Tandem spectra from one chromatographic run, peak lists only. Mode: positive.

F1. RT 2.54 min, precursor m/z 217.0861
> 60 %: 106.864 215.018 215.141

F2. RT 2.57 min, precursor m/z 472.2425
> 60 %: 455.248
25–60 %: 217.112
5–25 %: 155.080 177.107 215.135 257.132 305.151 412.225 456.253 469.200

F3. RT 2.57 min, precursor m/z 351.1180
> 60 %: 147.047 150.100 159.088 219.184 278.085 290.072 291.069 293.099 323.105 332.160

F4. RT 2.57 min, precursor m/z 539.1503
> 60 %: 89.023 211.100 253.137 309.109 343.088 387.082 408.042 495.084 521.665 537.293

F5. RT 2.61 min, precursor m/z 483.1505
> 60 %: 315.124 369.199
25–60 %: 137.064 237.095 280.014 295.103 297.108 316.126 364.017 481.222

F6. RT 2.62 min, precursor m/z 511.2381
> 60 %: 147.006 153.055 167.069 193.088 227.001 259.079 327.131 335.115 384.148 432.984

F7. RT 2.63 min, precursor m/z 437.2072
> 60 %: 159.083 183.016 199.969 240.943 347.188 349.934 375.087 401.018 402.206 419.253

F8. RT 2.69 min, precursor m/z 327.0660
> 60 %: 175.044 285.282
25–60 %: 174.070 234.162 256.004 267.171 279.078 297.064 300.094 309.211

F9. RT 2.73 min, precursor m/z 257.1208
> 60 %: 125.099 128.993 131.110 172.953 183.957 199.096 207.126 209.067 236.954 239.150

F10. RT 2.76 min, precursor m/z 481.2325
> 60 %: 267.155
25–60 %: 154.083 239.084 268.167 280.137 303.128 349.119 370.166 399.652 421.260

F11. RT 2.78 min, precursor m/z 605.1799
> 60 %: 164.926 219.096 249.114 279.235 307.146 349.204 397.920 543.304 555.029 596.292

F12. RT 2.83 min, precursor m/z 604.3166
> 60 %: 587.327
25–60 %: 151.045 203.133 207.106 221.137 239.146 472.570 527.024 588.326 589.338

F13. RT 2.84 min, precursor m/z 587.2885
> 60 %: 133.089 177.115 263.145
25–60 %: 89.066 111.049 155.070 306.167 349.256 411.216 499.290

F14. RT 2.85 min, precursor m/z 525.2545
> 60 %: 185.078 267.161 408.090 439.727
25–60 %: 235.000 279.152 298.043 431.251 438.763 522.347

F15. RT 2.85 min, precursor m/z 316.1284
> 60 %: 279.145
25–60 %: 133.092 169.035 192.107 248.188 257.202 297.147 305.148 305.667 314.178

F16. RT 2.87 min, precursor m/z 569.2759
> 60 %: 110.074 137.061 190.876 207.109 212.104 249.111 267.130 268.105 381.306 526.531

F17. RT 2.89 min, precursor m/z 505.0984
> 60 %: 381.081
25–60 %: 119.053 162.030 181.046 205.092 312.010 367.274 401.046 473.158 502.105

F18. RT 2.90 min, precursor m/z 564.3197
> 60 %: 547.334
5–25 %: 221.139 309.188 327.205 350.246 371.239 398.969 444.148 548.336 550.359

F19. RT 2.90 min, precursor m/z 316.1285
> 60 %: 111.049 132.078 177.102 187.036 199.073 225.095 274.144 277.068 305.155 313.981

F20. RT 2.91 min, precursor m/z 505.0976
> 60 %: 191.136 209.152 355.082 444.172
25–60 %: 137.104 146.883 150.134 180.979 237.000 468.697

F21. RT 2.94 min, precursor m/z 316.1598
> 60 %: 133.086 166.093 177.109 197.113 243.122 285.182 295.677 296.081 297.145 314.210

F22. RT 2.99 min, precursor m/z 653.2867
> 60 %: 153.023 270.951 284.175 338.109 509.390 549.120 592.064 598.122 618.954 651.207

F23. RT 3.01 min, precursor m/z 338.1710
> 60 %: 133.087 175.097 177.111 241.131 261.135 263.146 283.176 285.156 294.170 316.180

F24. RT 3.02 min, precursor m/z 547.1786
> 60 %: 287.101 417.348 526.985 544.193
25–60 %: 136.064 235.910 249.123 265.146 443.122 538.258

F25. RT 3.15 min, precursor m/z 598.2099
> 60 %: 265.108 401.162 507.111
25–60 %: 182.060 225.140 276.078 305.131 538.221 592.548 598.209

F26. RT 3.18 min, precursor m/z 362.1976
> 60 %: 133.089 177.115 221.137
25–60 %: 106.129 111.050 199.123 202.034 265.166 340.215 360.225

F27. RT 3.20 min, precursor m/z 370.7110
> 60 %: 177.113 211.172 362.219 369.131
25–60 %: 122.064 133.086 221.139 333.206 363.223 364.196

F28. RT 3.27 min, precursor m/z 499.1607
> 60 %: 177.065 193.091 294.078 371.075 376.210 407.175 457.153 459.260 487.687 497.270

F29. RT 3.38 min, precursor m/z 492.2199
> 60 %: 489.781
25–60 %: 138.065 167.074 212.067 225.116 233.061 481.187 481.261 481.755 490.273

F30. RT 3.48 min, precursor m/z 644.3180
> 60 %: 642.383
25–60 %: 315.015 315.100 349.187 472.700 621.805 636.991 639.303 641.346 641.894

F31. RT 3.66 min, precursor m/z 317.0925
> 60 %: 315.227
25–60 %: 107.054 134.029 170.069 209.885 217.071 229.943 282.204 298.204 315.178

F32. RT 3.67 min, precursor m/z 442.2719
> 60 %: 107.053 155.078 291.096 308.823 342.171 354.954 386.965 425.259 425.288 427.236

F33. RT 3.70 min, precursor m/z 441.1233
> 60 %: 144.826 166.085 173.097 191.796 302.100 393.190 421.680 423.296 438.217 439.225

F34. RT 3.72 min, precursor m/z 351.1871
> 60 %: 137.087 349.202
25–60 %: 156.947 271.164 283.092 293.055 293.140 305.155 349.100 349.171

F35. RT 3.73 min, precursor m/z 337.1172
> 60 %: 335.179
25–60 %: 155.107 161.064 189.011 202.074 227.088 266.187 277.111 308.120 317.113

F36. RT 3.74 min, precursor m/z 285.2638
> 60 %: 107.054 283.160
25–60 %: 149.141 189.129 196.094 214.902 215.199 223.126 273.084 283.109

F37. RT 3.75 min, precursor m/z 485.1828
> 60 %: 166.096 177.967 232.136 311.184 317.163 349.171 411.139 424.083 457.164 483.286

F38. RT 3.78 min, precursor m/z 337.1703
> 60 %: 112.072 124.908 125.101 151.107 174.057 177.010 208.121 244.985 247.070 280.170

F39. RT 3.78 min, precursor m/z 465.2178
> 60 %: 168.105 193.096 240.098 277.151 286.120 292.157 325.165 370.090 388.258 454.669

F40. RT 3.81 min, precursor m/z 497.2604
> 60 %: 145.024 177.110 221.163 367.144 371.220 415.796 421.505 435.219 491.954 495.249

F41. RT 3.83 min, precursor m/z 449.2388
> 60 %: 155.105 162.071 241.116 273.114 363.038 402.138 412.277 428.231 431.222 433.253

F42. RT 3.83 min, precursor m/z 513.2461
> 60 %: 180.083 426.138 511.245
25–60 %: 91.077 129.096 262.975 373.162 387.110 422.171 505.991

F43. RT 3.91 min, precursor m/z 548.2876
> 60 %: 135.081 199.123 221.146 243.061 249.118 274.174 279.860 339.214 478.201 535.505

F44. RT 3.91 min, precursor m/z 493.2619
> 60 %: 94.129 135.053 144.895 176.037 188.082 473.259 475.212 481.012 491.269 491.279

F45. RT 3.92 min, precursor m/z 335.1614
> 60 %: 123.047 142.018 221.053 247.242 272.959 277.117 279.075 292.058 333.161 333.205

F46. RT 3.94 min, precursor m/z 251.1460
> 60 %: 107.071 123.126 164.839 180.952 187.109 190.063 227.811 249.104
25–60 %: 188.022
5–25 %: 197.101

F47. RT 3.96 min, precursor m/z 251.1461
> 60 %: 143.087 158.962 188.039 232.148 249.143
25–60 %: 90.092 128.988 171.116 182.000 242.090

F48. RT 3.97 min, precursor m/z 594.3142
> 60 %: 121.070 181.126 191.066 339.130 369.225 441.272 450.271 558.466 565.329 579.833

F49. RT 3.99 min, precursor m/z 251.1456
> 60 %: 153.166 174.057 193.016 196.130 203.088 209.029 233.192
25–60 %: 190.082 230.127 249.129

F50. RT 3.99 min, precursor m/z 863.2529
> 60 %: 205.053 637.217 854.769 861.286
25–60 %: 192.071 448.069 483.140 750.440 766.282 772.248

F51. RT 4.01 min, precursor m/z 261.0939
> 60 %: 185.068 199.070 218.063 241.048
25–60 %: 158.116 214.065 223.043 225.047 229.023 259.091

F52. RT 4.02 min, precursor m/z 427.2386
> 60 %: 293.127 425.246
25–60 %: 235.113 303.121 315.195 339.192 351.238 361.114 386.061 386.116

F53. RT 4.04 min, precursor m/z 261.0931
> 60 %: 114.979 164.987 171.046 226.156 254.097
25–60 %: 166.982 223.055 227.010 246.110 259.076

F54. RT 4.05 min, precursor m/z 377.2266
> 60 %: 359.247 377.229
25–60 %: 109.063 259.073 259.146 263.094 287.134 313.206 358.408 375.222

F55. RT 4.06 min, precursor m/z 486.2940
> 60 %: 103.078 232.057 331.116 346.110 392.666 410.135 411.147 470.038 470.263 472.232

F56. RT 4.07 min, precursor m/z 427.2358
> 60 %: 146.095 215.789 249.090 254.110 265.165 281.123 292.960 325.141 381.116 390.272

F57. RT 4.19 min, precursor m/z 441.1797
> 60 %: 405.193 425.071
25–60 %: 123.086 217.884 232.145 280.870 305.092 319.111 385.108 432.202

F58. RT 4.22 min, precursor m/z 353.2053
> 60 %: 351.215
25–60 %: 133.070 143.104 194.084 196.186 262.228 275.140 336.139 337.070 351.288

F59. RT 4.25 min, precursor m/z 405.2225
> 60 %: 387.241
25–60 %: 245.139 405.224
5–25 %: 85.073 125.106 177.124 309.096 369.239 403.157 403.188

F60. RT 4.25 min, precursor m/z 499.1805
> 60 %: 110.074 123.049 174.961 179.087 196.066 271.099 406.188 408.304 453.885 463.243

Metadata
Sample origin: Homo sapiens
Acquired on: maXis
Method: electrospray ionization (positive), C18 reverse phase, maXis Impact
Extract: ethanol-water (1:1)
Material: skin swab
Clinical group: healthy
Title: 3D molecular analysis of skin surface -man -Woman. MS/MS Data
